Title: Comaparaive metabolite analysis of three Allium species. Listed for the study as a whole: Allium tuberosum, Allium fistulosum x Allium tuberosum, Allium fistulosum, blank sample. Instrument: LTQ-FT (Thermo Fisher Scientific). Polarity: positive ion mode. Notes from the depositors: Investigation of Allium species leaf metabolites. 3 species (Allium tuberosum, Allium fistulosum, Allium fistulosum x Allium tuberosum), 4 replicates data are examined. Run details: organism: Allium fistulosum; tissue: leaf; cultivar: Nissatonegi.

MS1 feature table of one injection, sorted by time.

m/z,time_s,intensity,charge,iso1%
716.217,3015,1.1e4,-,-
381.036,3017,5.6e4,-,-
570.459,3017,1.7e4,-,-
628.217,3017,1.6e4,-,-
470.358,3019,1.8e4,-,-
866.268,3019,1.8e4,-,-
889.216,3019,1.5e4,-,-
464.142,3019,1.4e4,-,-
465.122,3019,1.0e4,-,-
618.431,3021,4.3e4,1,41
381.039,3021,3.0e4,-,-
617.423,3021,2.8e4,-,-
380.037,3021,2.6e4,-,-
466.133,3021,1.7e4,-,-
389.112,3021,1.6e4,-,-
755.242,3021,1.5e4,-,-
810.939,3023,2.8e4,-,-
553.597,3023,2.0e4,-,-
540.605,3023,1.7e4,-,-
611.278,3025,2.4e4,-,-
464.125,3025,2.0e4,-,-
311.995,3025,1.8e4,-,-
593.149,3025,1.4e4,-,-
630.183,3025,1.3e4,-,-
924.300,3025,1.3e4,-,-
308.001,3027,4.9e4,-,-
519.132,3027,2.3e4,-,-
663.456,3027,2.0e4,-,-
540.147,3027,1.4e4,-,-
609.199,3027,9.7e3,-,-
638.442,3028,2.1e4,-,-
575.107,3028,1.9e4,-,-
555.166,3028,1.5e4,-,-
470.358,3030,1.9e4,-,-
1253.541,3032,4.8e4,-,-
810.375,3032,2.8e4,-,-
539.633,3032,1.9e4,-,-
810.341,3032,1.7e4,-,-
540.940,3032,1.6e4,-,-
380.025,3034,1.6e4,-,-
378.029,3036,4.9e4,-,-
1119.735,3036,2.0e4,-,-
1013.311,3036,1.9e4,-,-
593.160,3038,5.9e4,-,-
686.189,3038,2.8e4,-,-
537.159,3038,2.7e4,-,-
593.149,3038,1.8e4,-,-
670.174,3038,1.6e4,-,-
628.185,3040,3.7e4,-,-
583.417,3040,2.9e4,-,-
832.300,3040,1.7e4,-,-
817.215,3040,1.6e4,-,-
664.460,3040,1.2e4,-,-
891.236,3042,4.4e4,-,-
520.139,3042,3.9e4,-,-
818.417,3042,2.7e4,2,62
377.047,3042,1.3e4,-,-
1124.725,3043,2.4e4,-,-
1003.253,3043,1.5e4,-,-
613.177,3043,1.4e4,-,-
641.272,3043,1.4e4,-,-
378.029,3046,4.8e4,-,-
812.424,3046,2.0e4,-,-
810.454,3046,1.6e4,-,-
628.185,3048,3.6e4,-,-
380.029,3048,3.1e4,-,-
613.157,3048,1.9e4,-,-
612.210,3048,1.3e4,-,-
611.301,3048,1.0e4,-,-
721.510,3048,9.6e3,-,-
702.243,3050,1.2e4,-,-
541.283,3052,1.8e4,-,-
642.201,3052,1.4e4,-,-
553.361,3053,2.7e4,-,-
970.614,3053,1.8e4,-,-
610.213,3053,1.2e4,-,-
702.403,3053,9.9e3,-,-
628.185,3055,3.8e4,-,-
611.159,3055,2.5e4,-,-
614.486,3055,2.0e4,-,-
236.178,3055,1.1e4,-,-
381.036,3057,5.7e4,-,-
610.296,3057,4.4e4,-,-
742.198,3057,4.4e4,-,-
607.267,3057,2.6e4,-,-
627.380,3057,2.0e4,-,-
359.749,3057,1.5e4,-,-
792.446,3057,1.5e4,-,-
611.181,3057,1.4e4,-,-
897.608,3057,1.0e4,-,-
611.468,3057,1.0e4,-,-
614.166,3059,1.8e4,-,-
924.229,3059,1.4e4,-,-
1125.729,3059,1.1e4,-,-
637.315,3059,1.0e4,-,-
741.183,3059,9.6e3,-,-
1041.490,3061,1.8e4,-,-
703.201,3063,2.4e4,-,-
629.185,3063,2.1e4,-,-
628.219,3063,1.7e4,-,-
570.829,3063,1.7e4,-,-
889.216,3063,1.5e4,-,-
612.211,3063,1.5e4,-,-
394.354,3063,1.4e4,-,-
850.236,3063,1.4e4,-,-
612.169,3065,5.6e4,-,-
583.416,3065,4.2e4,-,-
371.102,3065,3.9e4,-,-
382.030,3065,3.3e4,-,-
609.314,3065,2.7e4,-,-
609.212,3065,1.3e4,-,-
893.230,3065,1.1e4,-,-
308.001,3067,5.2e4,-,-
309.998,3067,4.8e4,-,-
743.195,3067,2.6e4,-,-
461.331,3067,2.5e4,-,-
704.213,3069,7.4e4,1,40
1495.661,3069,1.9e4,-,-
1074.314,3069,1.6e4,-,-
642.224,3069,1.1e4,-,-
669.175,3071,3.8e4,-,-
1014.309,3071,1.7e4,-,-
539.139,3071,1.7e4,-,-
629.174,3071,1.1e4,-,-
537.159,3073,2.6e4,-,-
539.620,3073,1.8e4,-,-
798.166,3073,1.4e4,-,-
925.301,3073,1.1e4,-,-
519.133,3075,2.3e4,-,-
897.607,3075,1.3e4,-,-
1272.690,3075,1.0e4,-,-
617.422,3077,8.6e4,1,63
1123.720,3077,4.0e4,-,-
618.423,3077,2.7e4,-,-
1119.638,3077,1.8e4,2,140
1139.697,3077,1.3e4,-,-
669.161,3077,1.1e4,-,-
601.427,3079,4.5e4,-,-
371.102,3079,3.8e4,-,-
615.407,3079,3.1e4,-,-
817.216,3079,1.6e4,-,-
520.146,3079,1.4e4,-,-
610.213,3079,1.3e4,-,-
617.410,3079,1.2e4,-,-
521.137,3081,3.4e4,-,-
810.878,3081,2.6e4,-,-
810.940,3081,2.3e4,-,-
777.237,3083,7.5e4,-,-
554.169,3083,4.9e4,-,-
799.162,3083,1.6e4,-,-
702.539,3083,1.2e4,-,-
873.181,3085,1.5e4,-,-
929.262,3085,1.2e4,-,-
469.348,3085,1.1e4,-,-
945.181,3085,1.0e4,-,-
704.198,3087,1.7e4,-,-
1086.330,3087,1.4e4,-,-
815.217,3089,3.3e4,-,-
1140.626,3089,1.6e4,-,-
741.198,3091,6.6e4,-,-
378.040,3091,6.2e4,-,-
890.239,3091,5.1e4,-,-
381.037,3091,5.1e4,-,-
610.296,3091,4.8e4,-,-
641.574,3091,1.8e4,-,-
685.176,3091,1.2e4,-,-
811.380,3091,1.1e4,-,-
628.185,3093,3.6e4,-,-
537.159,3093,2.6e4,-,-
702.230,3093,2.1e4,-,-
704.226,3093,1.7e4,-,-
642.200,3093,1.7e4,-,-
538.142,3093,1.6e4,-,-
965.255,3095,1.8e4,-,-
359.749,3095,1.8e4,-,-
924.300,3095,1.7e4,-,-
741.182,3095,1.1e4,-,-
236.178,3095,9.9e3,-,-
1255.541,3097,2.3e4,-,-
311.995,3097,2.2e4,-,-
1495.665,3097,1.5e4,-,-
1126.655,3099,1.2e4,-,-
1123.719,3101,3.7e4,1,67
949.202,3101,1.6e4,-,-
724.146,3101,1.3e4,-,-
594.159,3103,2.6e4,-,-
371.102,3105,3.8e4,-,-
608.270,3105,2.0e4,-,-
461.331,3105,1.6e4,-,-
378.022,3105,1.1e4,-,-
1118.690,3105,1.0e4,-,-
557.173,3107,2.0e4,-,-
609.313,3107,2.0e4,-,-
555.168,3107,1.9e4,-,-
629.183,3107,1.5e4,-,-
540.605,3107,1.3e4,-,-
890.216,3107,1.2e4,-,-
963.258,3109,2.9e4,1,79
609.240,3109,2.8e4,-,-
810.955,3109,1.1e4,-,-
929.264,3109,1.1e4,-,-
469.355,3111,7.5e4,-,-
892.236,3111,2.6e4,-,-
614.486,3111,1.9e4,-,-
359.750,3111,1.6e4,-,-
811.442,3111,1.5e4,-,-
925.302,3111,1.2e4,-,-
376.044,3113,6.4e4,-,-
308.001,3113,5.3e4,-,-
382.030,3113,3.4e4,-,-
810.374,3113,2.5e4,1,58
380.037,3113,2.3e4,-,-
818.417,3113,1.9e4,-,-
1264.544,3113,1.7e4,-,-
376.050,3113,1.6e4,-,-
555.193,3113,1.1e4,-,-
702.231,3115,2.1e4,-,-
611.182,3115,1.1e4,-,-
1495.659,3117,1.8e4,-,-
1271.784,3117,1.4e4,-,-
540.147,3117,1.3e4,-,-
850.237,3119,2.2e4,-,-
741.180,3119,1.6e4,-,-
1272.692,3119,1.4e4,-,-
703.202,3121,1.4e4,-,-
539.139,3121,1.2e4,-,-
1123.468,3121,1.2e4,-,-
236.178,3121,1.0e4,-,-
889.238,3123,6.2e4,-,-
309.998,3123,5.3e4,-,-
378.029,3123,5.2e4,-,-
629.183,3123,1.4e4,-,-
537.168,3123,1.2e4,-,-
928.271,3125,2.8e4,-,-
519.133,3125,2.4e4,-,-
925.252,3125,2.0e4,-,-
960.602,3125,2.0e4,-,-
556.166,3125,1.6e4,-,-
559.133,3125,1.4e4,-,-
372.101,3125,1.3e4,-,-
633.153,3125,1.0e4,-,-
723.147,3127,3.1e4,-,-
1039.495,3127,2.4e4,-,-
832.300,3127,1.4e4,-,-
642.225,3127,1.3e4,-,-
966.255,3127,1.2e4,-,-
778.250,3127,1.2e4,-,-
612.179,3127,1.0e4,-,-
1078.271,3127,1.0e4,-,-
889.262,3127,9.4e3,-,-
778.233,3130,5.0e4,1,49
1254.546,3130,2.9e4,-,-
932.229,3130,2.4e4,-,-
641.274,3130,1.1e4,-,-
378.040,3132,5.1e4,-,-
371.102,3132,3.5e4,-,-
628.185,3132,3.2e4,-,-
526.433,3132,1.7e4,-,-
642.200,3132,1.5e4,-,-
929.271,3132,9.4e3,-,-
1126.696,3134,4.2e4,-,-
555.185,3134,3.3e4,-,-
568.183,3134,1.4e4,-,-
553.598,3136,2.6e4,-,-
401.285,3138,3.2e4,-,-
611.278,3138,1.6e4,-,-
1274.750,3138,1.6e4,-,-
1006.250,3138,1.5e4,-,-
540.147,3138,9.5e3,-,-
381.037,3140,4.7e4,-,-
308.001,3140,4.6e4,-,-
629.208,3140,1.6e4,-,-
818.920,3140,1.4e4,-,-
856.212,3140,1.4e4,-,-
609.231,3140,1.4e4,-,-
1140.627,3140,1.4e4,-,-
380.038,3142,2.6e4,-,-
377.047,3142,1.4e4,-,-
716.248,3142,1.3e4,-,-
798.404,3142,1.2e4,-,-
929.232,3144,6.2e4,1,66
702.231,3144,2.0e4,-,-
926.249,3144,1.4e4,-,-
810.874,3144,1.4e4,2,82
939.239,3144,1.3e4,-,-
1103.711,3146,1.6e4,-,-
1139.697,3146,1.4e4,-,-
929.207,3146,1.2e4,-,-
947.204,3148,7.1e4,-,-
791.252,3148,4.6e4,-,-
939.268,3148,1.5e4,-,-
609.314,3148,1.3e4,-,-
621.105,3148,1.2e4,-,-
817.216,3148,9.9e3,-,-
612.292,3150,1.6e4,-,-
625.278,3150,1.2e4,-,-
1101.667,3150,1.2e4,-,-
810.333,3150,1.1e4,-,-
702.402,3150,9.8e3,-,-
940.290,3152,7.4e4,-,-
898.636,3152,4.2e4,-,-
966.305,3152,3.5e4,-,-
1005.251,3152,2.3e4,-,-
1271.687,3152,1.8e4,-,-
611.278,3152,1.7e4,-,-
570.191,3152,1.6e4,-,-
610.214,3152,1.5e4,-,-
739.356,3152,1.4e4,-,-
940.223,3152,1.1e4,-,-
813.378,3154,1.6e4,-,-
939.319,3154,1.5e4,-,-
309.998,3156,4.5e4,-,-
741.183,3156,1.4e4,-,-
931.229,3158,3.2e4,-,-
629.185,3158,1.3e4,-,-
694.499,3160,1.8e4,-,-
555.168,3160,1.7e4,-,-
1006.249,3160,1.6e4,-,-
1040.325,3160,1.5e4,-,-
703.232,3160,1.1e4,-,-
1020.226,3162,2.9e4,-,-
1012.283,3162,1.7e4,-,-
945.181,3162,1.6e4,-,-
594.160,3162,1.5e4,-,-
811.442,3162,1.3e4,-,-
790.231,3162,1.1e4,-,-
1124.651,3164,8.5e4,1,35
619.439,3164,3.0e4,1,52
628.218,3164,2.2e4,-,-
617.423,3166,7.8e4,1,38
717.233,3166,5.7e4,-,-
610.296,3166,4.3e4,-,-
792.249,3166,3.2e4,-,-
1004.253,3166,2.8e4,-,-
798.167,3166,2.5e4,-,-
924.300,3166,1.7e4,-,-
704.199,3166,1.6e4,1,41
280.249,3166,1.4e4,-,-
940.263,3166,1.3e4,-,-
1139.699,3166,1.2e4,-,-
965.279,3166,1.1e4,-,-
864.251,3166,1.1e4,-,-
889.214,3166,1.0e4,-,-
948.205,3168,3.9e4,-,-
371.102,3168,3.5e4,-,-
1040.488,3168,3.4e4,1,66
724.146,3168,1.4e4,-,-
943.289,3168,1.2e4,-,-
617.410,3168,1.1e4,-,-
618.434,3170,1.2e4,-,-
1038.492,3172,4.0e4,-,-
811.405,3172,2.6e4,-,-
642.200,3172,2.1e4,-,-
629.185,3172,1.8e4,-,-
797.148,3172,1.0e4,-,-
924.231,3172,1.0e4,-,-
967.302,3174,3.0e4,1,55
380.029,3176,3.2e4,-,-
855.212,3176,1.8e4,-,-
1023.225,3176,1.6e4,-,-
1274.752,3176,1.4e4,-,-
946.181,3176,1.1e4,-,-
827.497,3177,2.1e4,-,-
810.455,3177,1.3e4,-,-
939.255,3177,9.9e3,-,-
946.207,3179,7.9e4,-,-
797.167,3179,3.9e4,-,-
575.108,3179,3.9e4,-,-
822.542,3179,2.0e4,-,-
891.285,3179,1.7e4,-,-
633.154,3179,1.7e4,-,-
553.598,3179,1.5e4,-,-
1142.672,3179,1.2e4,-,-
627.380,3179,1.1e4,-,-
872.187,3181,2.6e4,1,69
1015.309,3181,1.8e4,-,-
685.439,3181,1.7e4,-,-
1125.729,3181,1.5e4,-,-
812.427,3181,1.4e4,-,-
926.249,3181,1.3e4,-,-
702.245,3181,9.8e3,-,-
1021.225,3183,3.2e4,1,62
949.203,3183,2.0e4,-,-
1093.246,3183,1.9e4,-,-
611.159,3183,1.4e4,-,-
725.143,3183,1.3e4,-,-
778.216,3183,1.1e4,-,-
609.209,3183,9.6e3,-,-
723.382,3185,1.6e4,-,-
966.255,3185,1.0e4,-,-
790.252,3187,7.5e4,-,-
378.029,3187,4.5e4,-,-
309.998,3187,3.7e4,-,-
1139.559,3187,2.0e4,-,-
781.192,3187,2.0e4,-,-
716.217,3187,1.8e4,-,-
1095.247,3187,1.7e4,-,-
1124.759,3187,1.5e4,-,-
630.183,3187,1.4e4,-,-
776.255,3187,1.2e4,-,-
